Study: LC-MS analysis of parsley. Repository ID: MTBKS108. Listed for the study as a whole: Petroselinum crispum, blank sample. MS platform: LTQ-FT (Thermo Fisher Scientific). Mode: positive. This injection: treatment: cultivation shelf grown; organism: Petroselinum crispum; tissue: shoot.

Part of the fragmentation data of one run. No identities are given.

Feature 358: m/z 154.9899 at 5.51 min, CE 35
113.8723 (1.000)

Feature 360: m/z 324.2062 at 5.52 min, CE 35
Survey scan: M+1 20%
212.1384 (0.031)
268.1732 (1.000)

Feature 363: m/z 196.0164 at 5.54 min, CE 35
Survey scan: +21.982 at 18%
137.9404 (0.400)
139.0570 (0.056)
152.0217 (0.059)
154.8601 (1.000)
167.0264 (0.024)
168.0038 (0.041)
177.0408 (0.031)
178.0655 (0.094)

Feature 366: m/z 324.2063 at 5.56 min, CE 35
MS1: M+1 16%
212.1665 (0.032)
268.1776 (1.000)

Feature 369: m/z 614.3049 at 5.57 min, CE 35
333.2072 (0.383)
405.4644 (0.433)
550.7130 (0.494)
565.8969 (0.383)
568.0891 (1.000)
572.7369 (0.284)
578.3320 (0.633)
588.8975 (0.234)
590.1251 (0.569)
591.3254 (0.893)
596.3088 (0.902)
597.3042 (0.196)

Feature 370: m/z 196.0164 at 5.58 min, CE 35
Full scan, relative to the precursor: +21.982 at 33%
133.0447 (0.022)
137.9727 (0.469)
138.9250 (0.089)
151.8270 (0.053)
154.9216 (1.000)
168.1169 (0.026)
177.2199 (0.047)
178.1398 (0.093)

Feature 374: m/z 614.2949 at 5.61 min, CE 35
194.1707 (0.108)
230.9635 (0.341)
335.2358 (0.346)
393.0596 (0.149)
473.3733 (0.416)
521.3684 (0.245)
522.6134 (0.158)
526.0577 (0.354)
539.8246 (0.196)
567.9670 (1.000)
572.9926 (0.384)
578.3080 (0.342)
586.0280 (0.396)
595.5016 (0.721)
596.5046 (0.255)
602.3398 (0.711)
605.8642 (0.384)
612.7863 (0.363)

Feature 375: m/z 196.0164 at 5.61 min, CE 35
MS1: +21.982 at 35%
109.9889 (0.031)
137.9683 (0.538)
139.0136 (0.093)
151.1608 (0.031)
151.9544 (0.059)
154.8875 (1.000)
177.1811 (0.028)
178.1100 (0.076)

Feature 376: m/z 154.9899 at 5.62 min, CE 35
113.8932 (1.000)

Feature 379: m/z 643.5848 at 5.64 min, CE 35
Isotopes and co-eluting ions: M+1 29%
434.1082 (0.344)
517.6288 (0.631)
530.0357 (0.570)
563.3820 (0.549)
574.5706 (0.791)
576.2236 (0.262)
579.1525 (0.416)
625.2394 (0.428)
628.2728 (0.324)
629.5939 (1.000)
634.1384 (0.549)

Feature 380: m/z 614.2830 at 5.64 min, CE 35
333.4095 (0.137)
539.8676 (0.285)
546.6759 (0.138)
551.3857 (0.146)
555.0825 (0.128)
557.4584 (0.121)
559.7383 (0.079)
568.4039 (0.642)
569.8007 (0.598)
576.5556 (0.205)
577.7201 (0.288)
584.5323 (0.220)
585.9689 (0.239)
593.2155 (0.131)
594.6782 (0.417)
596.1389 (1.000)
597.4326 (0.283)
604.2518 (0.329)

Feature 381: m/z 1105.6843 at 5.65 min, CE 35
1043.5652 (0.518)
1061.6074 (0.587)
1087.4248 (1.000)

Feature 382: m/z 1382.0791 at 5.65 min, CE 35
1382.4861 (1.000)

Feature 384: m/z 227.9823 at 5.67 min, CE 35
186.9397 (1.000)
204.8436 (0.025)

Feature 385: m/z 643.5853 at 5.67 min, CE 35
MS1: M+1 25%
220.8990 (0.066)
389.9616 (0.170)
433.2801 (0.232)
461.1787 (0.139)
564.2935 (0.252)
578.7713 (0.250)
583.5828 (0.390)
585.0159 (0.472)
600.6395 (0.232)
602.7136 (0.152)
612.8829 (0.661)
618.6442 (0.146)
621.8013 (0.508)
625.3571 (1.000)
638.0379 (0.269)

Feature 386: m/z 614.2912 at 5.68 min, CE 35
359.3079 (0.291)
425.3109 (0.247)
474.4031 (0.107)
489.6881 (0.192)
509.9546 (0.326)
515.6650 (0.322)
521.6354 (0.213)
537.6999 (0.339)
556.5778 (0.177)
567.3301 (0.177)
572.9726 (0.113)
577.1186 (0.282)
582.9399 (0.498)
586.0314 (0.288)
595.6420 (1.000)
596.6255 (0.610)
597.3552 (0.367)
605.8187 (0.096)

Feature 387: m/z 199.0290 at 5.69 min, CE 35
69.0403 (0.111)
72.0142 (0.046)
79.0064 (0.047)
81.0071 (0.105)
82.9698 (0.177)
86.0395 (0.036)
92.9755 (0.092)
95.0283 (0.097)
97.0166 (0.211)
100.1049 (0.080)
107.0765 (0.127)
111.0138 (0.132)
114.0438 (0.078)
120.9662 (0.081)
125.0966 (0.043)
128.0736 (0.070)
157.9540 (1.000)
181.1649 (0.086)

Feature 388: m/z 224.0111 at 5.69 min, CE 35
152.0947 (0.038)
153.1534 (0.067)
163.9534 (0.029)
165.0708 (0.028)
177.0435 (0.023)
179.9817 (0.039)
181.0867 (0.032)
182.9632 (1.000)
195.2257 (0.041)
196.1648 (0.037)
200.8959 (0.110)
205.1734 (0.038)
206.0576 (0.103)
207.1155 (0.175)
207.9776 (0.120)

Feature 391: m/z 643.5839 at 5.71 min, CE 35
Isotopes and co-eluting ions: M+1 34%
335.7068 (0.154)
544.8361 (0.093)
553.7042 (0.093)
573.5784 (0.073)
591.1451 (0.139)
591.7958 (0.220)
597.4769 (0.207)
598.3011 (0.232)
599.9570 (0.080)
601.6638 (0.244)
619.7733 (0.158)
624.0103 (0.214)
625.1247 (0.532)
626.3408 (0.194)
634.5358 (1.000)
641.3325 (0.089)

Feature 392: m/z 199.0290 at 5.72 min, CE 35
66.9790 (0.040)
69.0493 (0.071)
78.9169 (0.044)
80.9789 (0.095)
83.0545 (0.172)
93.0069 (0.082)
95.0914 (0.069)
96.9899 (0.185)
99.9813 (0.047)
106.9867 (0.090)
111.1215 (0.111)
113.9455 (0.056)
121.0297 (0.090)
125.1075 (0.047)
157.9467 (1.000)
171.0129 (0.029)
180.1172 (0.034)
181.1643 (0.066)

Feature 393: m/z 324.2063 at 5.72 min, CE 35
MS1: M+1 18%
212.0311 (0.022)
213.0623 (0.036)
268.1603 (0.474)
269.1548 (1.000)
307.0410 (0.031)
310.2464 (0.020)

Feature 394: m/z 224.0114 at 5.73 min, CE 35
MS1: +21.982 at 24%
141.1310 (0.029)
152.0692 (0.029)
153.1575 (0.052)
165.0243 (0.043)
177.0300 (0.042)
177.9216 (0.025)
182.9115 (1.000)
196.1756 (0.026)
200.8804 (0.088)
205.0213 (0.064)
206.0046 (0.166)
207.1880 (0.187)
208.1681 (0.122)
209.0343 (0.034)

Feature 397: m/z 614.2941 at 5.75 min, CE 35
328.2549 (0.564)
371.4206 (0.556)
463.1454 (0.732)
473.7583 (1.000)
490.2722 (0.419)
503.4151 (0.417)
522.7654 (0.534)
525.4574 (0.671)
530.4637 (0.666)
569.7703 (0.688)
572.5020 (0.677)
574.6040 (0.734)
582.0451 (0.456)
584.8932 (0.858)
595.8018 (0.918)
605.1468 (0.951)
606.0215 (0.728)
608.6612 (0.514)

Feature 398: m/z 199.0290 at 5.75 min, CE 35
68.9622 (0.084)
70.9785 (0.049)
81.0434 (0.084)
83.9350 (0.036)
86.0111 (0.045)
93.0413 (0.087)
95.0865 (0.088)
97.0523 (0.191)
100.0228 (0.054)
107.0532 (0.093)
110.8971 (0.139)
114.0883 (0.039)
121.0468 (0.083)
128.1111 (0.050)
157.9304 (1.000)
163.2097 (0.040)
180.2284 (0.038)
181.1140 (0.077)

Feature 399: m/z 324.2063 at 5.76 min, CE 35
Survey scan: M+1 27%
212.0587 (0.026)
268.1993 (0.489)
269.1773 (1.000)
283.9964 (0.021)
297.1292 (0.030)
306.9811 (0.041)

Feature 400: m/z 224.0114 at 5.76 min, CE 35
151.9148 (0.023)
152.9054 (0.021)
163.9947 (0.032)
178.1049 (0.058)
181.1964 (0.038)
182.9422 (1.000)
188.1849 (0.024)
193.9765 (0.020)
195.1841 (0.033)
196.1342 (0.024)
200.7762 (0.082)
205.0926 (0.066)
205.9797 (0.121)
207.1460 (0.204)
208.1561 (0.101)

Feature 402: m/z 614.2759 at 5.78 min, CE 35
301.0992 (0.171)
356.1874 (0.391)
399.2801 (0.552)
426.2316 (0.185)
437.4540 (0.596)
466.0797 (0.788)
470.0770 (0.274)
491.0213 (0.316)
503.4757 (0.185)
531.2551 (0.360)
534.5493 (0.404)
541.9128 (0.318)
553.9318 (0.377)
568.5142 (0.568)
578.2874 (0.448)
587.0562 (0.583)
588.5843 (0.242)
595.7849 (1.000)

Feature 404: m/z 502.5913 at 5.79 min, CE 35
203.2139 (0.146)
320.9922 (0.522)
345.2422 (0.371)
377.3518 (0.169)
386.8661 (0.222)
398.2470 (0.180)
401.2978 (0.383)
428.4126 (0.507)
438.5061 (0.313)
440.2854 (0.514)
458.9647 (0.167)
461.1281 (0.232)
483.8485 (0.357)
485.1605 (1.000)
488.7795 (0.493)
489.7962 (0.589)
491.1967 (0.448)
493.8554 (0.514)

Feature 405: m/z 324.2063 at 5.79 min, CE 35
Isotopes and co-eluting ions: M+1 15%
212.1470 (0.027)
213.1846 (0.027)
268.1746 (0.503)
269.2552 (1.000)
307.0487 (0.035)

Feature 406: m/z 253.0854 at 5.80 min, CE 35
129.1030 (0.099)
151.0745 (0.973)
174.9854 (0.194)
176.9893 (0.167)
178.8871 (0.086)
185.7946 (0.091)
193.1551 (0.152)
197.1985 (0.188)
207.0631 (0.377)
208.8933 (0.171)
211.2153 (0.182)
212.0209 (0.646)
217.1770 (0.214)
224.2797 (0.102)
224.9850 (0.258)
232.1158 (0.135)
235.1413 (1.000)
237.8268 (0.109)

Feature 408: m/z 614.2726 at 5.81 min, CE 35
189.2287 (0.124)
229.0223 (0.104)
420.1735 (0.178)
449.9077 (0.264)
457.7716 (0.144)
497.9771 (0.186)
523.6356 (0.365)
525.7835 (0.158)
534.9185 (0.367)
539.2825 (0.231)
550.9212 (0.497)
568.9987 (0.138)
570.4420 (0.123)
572.9705 (0.197)
585.4561 (0.210)
595.7975 (1.000)
596.6724 (0.528)
599.2343 (0.228)

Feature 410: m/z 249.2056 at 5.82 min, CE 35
101.0468 (0.072)
114.9579 (0.458)
116.9737 (0.146)
151.1199 (0.042)
158.9376 (0.044)
173.0970 (1.000)
174.9992 (0.170)
189.1045 (0.093)
193.0498 (0.041)
203.0046 (0.232)
207.0546 (0.045)
208.0827 (0.135)
220.9997 (0.104)
225.8752 (0.029)
231.0682 (0.438)
232.1435 (0.034)
234.0748 (0.051)

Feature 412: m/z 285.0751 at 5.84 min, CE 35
124.9123 (0.124)
153.0284 (0.120)
195.0842 (0.128)
213.1486 (0.103)
222.9209 (0.589)
225.1978 (0.345)
228.9525 (0.123)
238.9969 (0.486)
241.9866 (0.298)
244.1273 (1.000)
257.1913 (0.430)
258.1649 (0.809)
261.0024 (0.159)
267.2237 (0.750)
270.1511 (0.871)
271.3032 (0.172)
283.1839 (0.128)
285.0788 (0.402)

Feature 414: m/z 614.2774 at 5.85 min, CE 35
225.2179 (0.236)
241.1828 (0.524)
321.1007 (0.168)
391.9818 (0.551)
470.3969 (0.256)
479.3893 (0.293)
489.8422 (0.126)
503.4110 (0.196)
515.5162 (0.202)
531.7391 (0.265)
556.9731 (0.229)
582.6965 (1.000)
586.5620 (0.192)
590.7807 (0.634)
595.6301 (0.542)
597.0836 (0.120)
606.1639 (0.826)
606.9040 (0.142)

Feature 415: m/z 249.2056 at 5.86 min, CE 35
100.8533 (0.051)
114.9208 (0.250)
116.9913 (0.102)
158.9503 (0.040)
172.9703 (1.000)
174.9489 (0.180)
191.1129 (0.024)
193.0989 (0.051)
203.1422 (0.070)
205.2018 (0.035)
207.1088 (0.076)
208.0043 (0.065)
208.9561 (0.031)
221.0556 (0.074)
231.0574 (0.237)
232.1224 (0.025)

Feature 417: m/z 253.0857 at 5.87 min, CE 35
80.9027 (0.163)
123.0980 (0.150)
127.0800 (0.144)
128.9318 (0.257)
150.9705 (0.874)
175.0658 (0.234)
176.9385 (0.128)
181.0643 (0.180)
197.0523 (0.280)
207.1167 (0.312)
210.1554 (0.191)
211.0143 (0.146)
211.9922 (0.938)
217.0504 (0.159)
225.1779 (0.474)
227.2358 (0.132)
233.1407 (0.131)
235.2564 (1.000)

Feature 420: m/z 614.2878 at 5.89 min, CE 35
319.3583 (0.281)
398.1301 (0.106)
521.7477 (0.562)
524.2582 (0.112)
530.2304 (0.198)
533.7004 (0.137)
567.9208 (0.334)
569.0110 (0.500)
578.8640 (0.176)
584.2332 (0.546)
585.1672 (0.251)
585.7748 (0.260)
589.4703 (0.202)
593.0050 (1.000)
595.2596 (0.229)
596.2431 (0.159)
596.9815 (0.151)
609.2958 (0.337)

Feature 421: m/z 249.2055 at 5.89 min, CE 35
101.0093 (0.085)
115.0574 (0.304)
117.0379 (0.094)
132.8831 (0.021)
158.8534 (0.020)
173.0133 (1.000)
175.1061 (0.098)
189.1261 (0.033)
192.9291 (0.043)
202.9285 (0.110)
207.0891 (0.034)
207.9297 (0.048)
208.9317 (0.049)
221.0172 (0.062)
225.7710 (0.021)
231.0610 (0.238)

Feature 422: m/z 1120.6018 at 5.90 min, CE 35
455.0533 (0.243)
790.0587 (0.111)
890.2365 (0.425)
989.9370 (1.000)
1074.8308 (0.203)
1080.0356 (0.428)
1097.2491 (0.519)

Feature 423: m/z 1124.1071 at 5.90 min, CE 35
379.8137 (0.206)
780.0342 (0.275)
781.1155 (0.704)
787.9704 (0.394)
881.0084 (0.290)
891.4912 (0.838)
892.1455 (0.218)
992.1722 (0.639)
1070.3879 (0.397)
1101.0425 (1.000)

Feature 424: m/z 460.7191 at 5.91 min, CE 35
372.4188 (0.028)
377.4108 (0.029)
389.3414 (0.062)
417.2386 (0.057)
419.2261 (1.000)
420.1869 (0.061)
425.0715 (0.050)
425.7453 (0.084)
429.3054 (0.034)
431.3271 (0.033)
432.7270 (0.058)
438.0564 (0.086)
442.7974 (0.093)
443.9114 (0.023)

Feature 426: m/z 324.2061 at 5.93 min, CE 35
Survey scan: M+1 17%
212.1190 (0.033)
268.1606 (1.000)

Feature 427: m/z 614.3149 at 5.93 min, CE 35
324.9638 (0.223)
497.5883 (0.206)
500.4260 (0.185)
506.9459 (0.377)
508.0955 (0.388)
524.0662 (0.220)
528.5815 (0.837)
535.6810 (0.176)
539.7125 (0.495)
593.4421 (0.497)
595.3082 (0.168)
596.5988 (0.762)
601.3229 (0.212)
602.2477 (0.906)
604.5665 (0.999)
605.4365 (1.000)
606.4571 (0.786)
609.4941 (0.827)

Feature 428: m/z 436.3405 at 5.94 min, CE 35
148.9499 (0.020)
328.4049 (0.021)
364.9578 (0.023)
390.9280 (1.000)
391.6541 (0.027)
394.0046 (0.028)
394.9434 (0.124)
396.0266 (0.023)
408.2858 (0.075)
415.3554 (0.052)
417.7943 (0.142)
418.6679 (0.041)
419.3987 (0.042)
424.8382 (0.056)
426.7523 (0.068)

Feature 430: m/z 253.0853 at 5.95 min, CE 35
126.9428 (0.093)
128.9230 (0.093)
140.9213 (0.062)
151.0895 (0.722)
152.0165 (0.093)
170.9228 (0.074)
175.1817 (0.082)
176.9922 (0.070)
197.0941 (0.321)
207.0219 (0.227)
212.0458 (0.563)
217.1360 (0.089)
225.0895 (0.374)
229.9534 (0.055)
231.9208 (0.125)
234.9707 (1.000)
236.0033 (0.076)
238.2562 (0.186)

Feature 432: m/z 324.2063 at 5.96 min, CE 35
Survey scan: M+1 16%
212.0896 (0.032)
268.1382 (1.000)

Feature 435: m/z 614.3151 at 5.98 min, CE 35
314.0638 (0.100)
381.9840 (0.133)
511.0248 (0.243)
524.8013 (0.150)
526.0886 (0.358)
557.7238 (0.226)
558.8613 (0.070)
567.6940 (0.189)
585.9477 (0.251)
595.8782 (0.921)
597.1124 (0.269)
603.5021 (1.000)
608.2068 (0.285)

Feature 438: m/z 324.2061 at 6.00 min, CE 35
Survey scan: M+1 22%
212.0623 (0.035)
268.1827 (1.000)

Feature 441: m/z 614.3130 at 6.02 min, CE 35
331.2009 (0.350)
335.6622 (0.307)
372.2590 (0.339)
395.2892 (0.177)
425.1951 (0.137)
433.0947 (0.310)
470.1283 (0.880)
489.8214 (0.637)
529.1569 (0.544)
539.3458 (0.230)
569.4769 (0.220)
570.6486 (1.000)
572.6412 (0.510)
583.9578 (0.302)
595.7490 (0.950)
596.6664 (0.418)
607.6712 (0.413)
608.6157 (0.803)

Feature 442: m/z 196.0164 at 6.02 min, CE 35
110.0668 (0.027)
138.0101 (0.644)
139.0238 (0.093)
151.9676 (0.050)
154.9403 (1.000)
168.1833 (0.026)
172.9378 (0.045)
177.1510 (0.031)
178.1233 (0.095)

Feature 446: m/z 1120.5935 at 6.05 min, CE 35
970.3292 (0.843)
990.1973 (1.000)
1042.5410 (0.894)

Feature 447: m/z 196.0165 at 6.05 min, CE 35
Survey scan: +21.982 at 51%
109.9898 (0.021)
138.0210 (0.583)
139.1080 (0.109)
150.9582 (0.031)
151.9698 (0.058)
154.9653 (1.000)
168.0472 (0.029)
178.0948 (0.056)

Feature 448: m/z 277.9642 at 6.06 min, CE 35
151.0837 (0.028)
161.1508 (0.027)
177.2141 (0.020)
188.9937 (0.026)
195.0340 (0.026)
206.0873 (0.021)
221.0947 (0.052)
232.2300 (0.069)
234.2162 (0.062)
235.1518 (1.000)
237.0711 (0.416)
254.1349 (0.051)
254.9765 (0.049)
257.0074 (0.039)
259.1290 (0.093)
260.0297 (0.178)
265.0424 (0.078)
265.8931 (0.038)

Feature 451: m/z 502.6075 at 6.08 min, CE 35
402.0440 (0.399)
428.0804 (0.462)
430.8481 (0.526)
439.3416 (0.126)
456.1144 (0.180)
464.8850 (0.214)
474.4985 (0.071)
477.3110 (0.121)
478.4477 (0.374)
483.8577 (0.731)
485.3402 (0.522)
493.1091 (1.000)

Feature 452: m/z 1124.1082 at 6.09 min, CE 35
792.1810 (0.638)
793.3933 (0.370)
811.8243 (0.355)
879.2965 (0.920)
892.2506 (0.167)
990.9769 (1.000)
992.4121 (0.461)

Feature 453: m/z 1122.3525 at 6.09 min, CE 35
332.2253 (0.026)
372.1356 (0.031)
433.9838 (0.023)
512.1359 (0.029)
667.0803 (0.026)
673.8855 (0.021)
678.0834 (0.062)
758.1513 (0.058)
777.9959 (0.278)
790.1830 (0.170)
858.1997 (0.057)
877.9025 (0.398)
879.0515 (0.115)
890.1287 (0.288)
891.1946 (0.130)
898.3616 (0.046)
990.1156 (1.000)
991.1239 (0.213)

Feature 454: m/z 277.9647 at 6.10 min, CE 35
159.0743 (0.024)
161.1017 (0.029)
163.1420 (0.032)
174.9715 (0.024)
208.8524 (0.029)
215.0852 (0.049)
217.0703 (0.032)
231.1691 (0.111)
231.9473 (0.050)
233.1462 (0.059)
235.1498 (1.000)
236.2768 (0.387)
236.9938 (0.469)
240.8573 (0.030)
248.0671 (0.033)
249.9751 (0.093)
259.0941 (0.144)
260.0518 (0.194)

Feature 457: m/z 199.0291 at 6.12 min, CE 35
68.9792 (0.096)
72.0668 (0.045)
79.0538 (0.058)
81.0678 (0.112)
83.0341 (0.197)
86.0414 (0.047)
92.9411 (0.073)
95.0807 (0.115)
97.0801 (0.215)
100.0648 (0.069)
107.0503 (0.121)
111.0763 (0.138)
113.9795 (0.059)
121.1076 (0.114)
128.0688 (0.066)
157.8914 (1.000)
180.1203 (0.062)
181.0134 (0.069)

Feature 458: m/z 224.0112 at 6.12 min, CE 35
96.8608 (0.031)
111.0656 (0.023)
153.1489 (0.031)
162.1543 (0.021)
163.9714 (0.021)
164.9293 (0.026)
166.7940 (0.042)
177.0186 (0.043)
182.9094 (1.000)
195.0304 (0.035)
196.0128 (0.045)
200.8383 (0.066)
205.0465 (0.063)
206.0314 (0.101)
207.0007 (0.238)
208.1203 (0.099)
209.2232 (0.036)

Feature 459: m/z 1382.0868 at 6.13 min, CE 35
1313.2515 (1.000)

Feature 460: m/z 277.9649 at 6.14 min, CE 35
149.1381 (0.037)
177.1770 (0.063)
179.0894 (0.022)
186.9686 (0.022)
219.0991 (0.031)
231.1531 (0.047)
232.0587 (0.129)
233.2673 (0.046)
235.2411 (1.000)
236.1882 (0.176)
236.9154 (0.548)
241.1576 (0.119)
248.9406 (0.045)
250.1021 (0.050)
254.8978 (0.078)
259.1990 (0.282)
260.0011 (0.190)

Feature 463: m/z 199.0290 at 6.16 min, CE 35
69.0585 (0.089)
79.0079 (0.039)
81.0013 (0.129)
82.9747 (0.204)
84.0533 (0.038)
85.0015 (0.035)
86.0233 (0.036)
93.0607 (0.090)
95.0817 (0.109)
96.9712 (0.219)
107.0759 (0.119)
111.0858 (0.156)
114.0655 (0.055)
121.0377 (0.111)
125.0098 (0.041)
128.0507 (0.075)
157.9736 (1.000)
181.1597 (0.089)

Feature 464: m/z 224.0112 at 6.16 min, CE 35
149.0094 (0.039)
152.0105 (0.032)
164.0468 (0.021)
164.9973 (0.020)
166.9786 (0.027)
176.9327 (0.023)
178.0659 (0.058)
180.1638 (0.031)
181.1363 (0.024)
182.9747 (1.000)
195.1457 (0.048)
196.1591 (0.029)
200.9386 (0.105)
205.1276 (0.094)
206.1377 (0.150)
207.0942 (0.188)
208.1469 (0.090)
208.9278 (0.040)

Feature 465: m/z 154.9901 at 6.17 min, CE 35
113.8891 (1.000)

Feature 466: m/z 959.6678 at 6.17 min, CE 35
654.5151 (0.598)
681.6918 (0.685)
894.1151 (1.000)
914.4035 (0.601)
930.1801 (0.460)

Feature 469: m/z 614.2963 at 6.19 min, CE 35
205.1120 (0.342)
252.9116 (0.183)
327.2247 (0.091)
357.0145 (0.116)
438.4362 (0.073)
445.0919 (0.114)
480.0056 (0.122)
516.1653 (0.067)
522.3197 (0.320)
561.6481 (0.063)
567.9097 (0.516)
575.6360 (0.466)
577.3612 (0.222)
578.4697 (0.591)
584.2704 (0.289)
595.8095 (1.000)
596.7239 (0.356)

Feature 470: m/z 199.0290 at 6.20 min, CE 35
66.9713 (0.048)
68.9394 (0.099)
72.0510 (0.040)
81.0594 (0.104)
82.9946 (0.215)
86.0172 (0.052)
93.0838 (0.066)
95.0841 (0.101)
97.0500 (0.203)
100.0639 (0.081)
106.9899 (0.151)
110.9886 (0.159)
114.0438 (0.067)
121.1355 (0.095)
125.0241 (0.043)
128.1567 (0.060)
157.9118 (1.000)
181.0582 (0.071)

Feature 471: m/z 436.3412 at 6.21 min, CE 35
149.1139 (0.026)
260.1391 (0.097)
270.9797 (0.021)
351.1714 (0.033)
371.7436 (0.025)
376.1385 (0.040)
391.0960 (1.000)
394.6996 (0.073)
395.3716 (0.033)
413.1755 (0.048)
416.0051 (0.032)
417.9850 (0.086)
418.9776 (0.040)

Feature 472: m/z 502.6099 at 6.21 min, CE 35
318.8778 (0.084)
330.0457 (0.143)
335.6512 (0.205)
389.9815 (0.533)
396.0608 (0.216)
445.0142 (0.136)
450.8157 (0.145)
456.0273 (0.681)
457.2335 (1.000)
459.4785 (0.434)
472.4477 (0.152)
479.1361 (0.360)
481.9606 (0.610)
483.9812 (0.238)
492.9649 (0.152)

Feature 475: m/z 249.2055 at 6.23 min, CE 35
100.0864 (0.023)
100.9815 (0.061)
114.8966 (0.346)
116.9772 (0.154)
133.0492 (0.021)
159.0622 (0.043)
172.9097 (1.000)
175.0231 (0.091)
189.1030 (0.026)
191.0636 (0.025)
193.1215 (0.070)
203.1266 (0.096)
207.0276 (0.020)
207.9331 (0.051)
208.9325 (0.042)
220.7522 (0.054)
231.0804 (0.224)

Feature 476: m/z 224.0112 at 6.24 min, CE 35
104.9669 (0.022)
151.9954 (0.035)
152.9697 (0.047)
164.1426 (0.022)
164.9896 (0.036)
178.0780 (0.021)
181.1750 (0.024)
182.8903 (1.000)
194.8072 (0.023)
200.8250 (0.061)
207.1738 (0.234)
208.0761 (0.103)
209.1460 (0.020)
210.0540 (0.024)

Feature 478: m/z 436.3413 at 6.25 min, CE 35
149.1402 (0.086)
279.0962 (0.040)
374.4049 (0.022)
390.2084 (0.155)
391.1582 (1.000)
394.9269 (0.032)
417.9959 (0.021)
419.6989 (0.051)

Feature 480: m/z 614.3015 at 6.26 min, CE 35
282.3029 (0.339)
323.2343 (0.512)
332.3084 (0.268)
350.2553 (0.193)
469.2394 (1.000)
483.1427 (0.290)
516.0066 (0.162)
555.9644 (0.352)
568.1760 (0.731)
581.6945 (0.151)
583.8488 (0.297)
584.6965 (0.777)
589.5992 (0.340)
590.8526 (0.318)
592.7177 (0.268)
595.8217 (0.854)
597.9542 (0.744)

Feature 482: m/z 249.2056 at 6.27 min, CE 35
100.9146 (0.055)
114.8990 (0.341)
116.9576 (0.171)
161.1382 (0.022)
173.0488 (1.000)
175.0235 (0.121)
176.1428 (0.025)
193.0408 (0.086)
203.0918 (0.098)
205.0556 (0.035)
206.9789 (0.026)
207.9503 (0.083)
208.7762 (0.039)
213.2517 (0.032)
220.9139 (0.076)
231.1573 (0.301)
